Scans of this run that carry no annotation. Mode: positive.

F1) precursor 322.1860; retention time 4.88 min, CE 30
57.0337 100
225.9481 86
117.9406 81
233.0071 79

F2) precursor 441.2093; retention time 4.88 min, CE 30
123.0415 100
59.0604 73
311.1478 52
134.9487 46
73.8876 46
91.0098 45
304.2169 45

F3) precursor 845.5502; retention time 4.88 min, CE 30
184.0731 100
185.0766 12
124.9998 2
662.4780 2

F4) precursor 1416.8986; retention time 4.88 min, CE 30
1335.8330 100
285.1829 42
202.1069 39
166.1605 33
1334.8157 29
961.0776 26
156.1526 25
562.0776 24
179.7954 23
217.9002 23

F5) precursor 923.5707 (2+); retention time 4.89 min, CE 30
923.5700 100
216.1226 96
298.2016 66
285.1822 56
166.1585 45
202.1074 40
816.5090 33
817.0145 30
533.3345 30
184.0739 29
485.2860 28
499.3035 25
1549.9727 23
1265.7704 23

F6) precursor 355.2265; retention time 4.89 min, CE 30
355.2263 100
123.0803 2
123.1165 2

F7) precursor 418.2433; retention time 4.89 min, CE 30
59.0603 100
88.1119 77
133.0757 63
74.0963 49
65.0799 43
64.9594 38

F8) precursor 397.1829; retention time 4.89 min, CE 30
59.0604 100
106.1610 67
68.3118 62
59.1630 59
109.0751 58
73.4088 58

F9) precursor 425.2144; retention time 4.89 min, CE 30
225.8602 100
182.0583 100
123.0413 96
425.2093 90

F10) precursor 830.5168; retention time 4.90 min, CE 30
184.0731 100
647.4596 5
341.3055 3
144.1027 3
102.0910 3
123.1164 3
485.2841 2

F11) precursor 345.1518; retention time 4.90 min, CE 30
197.0790 100
123.0413 75
59.0601 67
87.5499 61
69.7716 58

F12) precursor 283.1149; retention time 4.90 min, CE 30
283.1165 100
209.0798 50
71.1346 46

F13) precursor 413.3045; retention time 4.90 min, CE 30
301.1411 100
189.0156 27
171.0051 23
357.2332 16
59.0602 13
150.1678 6
375.4049 6

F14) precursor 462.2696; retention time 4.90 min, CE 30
88.1119 100
102.1277 71
123.0797 60
251.1300 58
99.0439 55
169.0656 54
59.9504 52

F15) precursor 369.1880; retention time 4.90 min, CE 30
209.0775 100
221.0698 39
171.9804 38
126.0556 37
211.9591 33

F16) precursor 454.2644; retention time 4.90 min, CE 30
59.0602 100
201.7875 73
138.1474 67
130.9900 64
88.1116 55

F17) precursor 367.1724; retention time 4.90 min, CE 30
367.1691 100
101.0348 72
68.9019 68
91.9615 67

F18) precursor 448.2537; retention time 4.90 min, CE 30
88.1121 100
99.0438 23
144.0363 16

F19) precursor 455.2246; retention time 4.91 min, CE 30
59.0603 100
395.2828 43
455.2227 36
220.0599 36

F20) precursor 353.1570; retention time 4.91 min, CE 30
353.1557 100
209.0791 43
123.0804 37
109.1015 33
133.9296 32
219.8435 31

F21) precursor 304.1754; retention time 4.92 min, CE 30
148.7138 100
88.0413 83
123.0765 80
67.0757 77

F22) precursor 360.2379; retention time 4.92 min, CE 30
88.1114 100
59.0602 68
50.9492 51
64.8836 46
150.9824 45
104.0236 44

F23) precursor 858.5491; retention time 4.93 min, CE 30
184.0730 100
675.4587 4
185.0770 3
858.5576 2
125.0002 2

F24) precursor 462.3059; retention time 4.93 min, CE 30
88.1116 100
97.0645 51
102.1274 49
199.0058 46

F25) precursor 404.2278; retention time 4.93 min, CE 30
88.1118 100
381.6989 36
342.6260 32
337.6330 31
55.0492 29
53.6618 27
53.4127 27

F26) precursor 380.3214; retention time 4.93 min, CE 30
380.3210 100
101.0595 24
59.9078 23
97.0641 23
275.7498 20

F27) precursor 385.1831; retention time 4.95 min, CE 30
184.0730 100
97.0643 75
59.0602 72
88.1119 69
123.0417 66
162.9407 63
179.1042 63
109.0652 56
137.0580 55
80.0396 52
170.1027 48

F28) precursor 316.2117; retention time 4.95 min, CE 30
316.2091 100
102.0907 78
111.0443 74
260.3029 73
281.1417 67
200.9630 61

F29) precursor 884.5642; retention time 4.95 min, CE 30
184.0731 100
701.4745 8
655.4349 6
300.2346 5
146.9820 3
683.4699 3
104.1062 2
838.5126 2
331.2943 2
125.0007 2
779.4189 2

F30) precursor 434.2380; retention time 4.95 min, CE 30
88.1119 100
59.0606 57
149.0228 53
288.8268 49
234.2758 48
253.0011 41

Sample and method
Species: Caenorhabditis elegans
Acquired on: Thermo Orbitrap ID-X Tribrid
Time: day 1 adult
Method: positive mode lipidomics, C18
Medium: NGM plates with OP50, 51 mM NaCl
Genotype: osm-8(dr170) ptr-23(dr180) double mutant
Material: whole worms (day 1 adults)
Sample: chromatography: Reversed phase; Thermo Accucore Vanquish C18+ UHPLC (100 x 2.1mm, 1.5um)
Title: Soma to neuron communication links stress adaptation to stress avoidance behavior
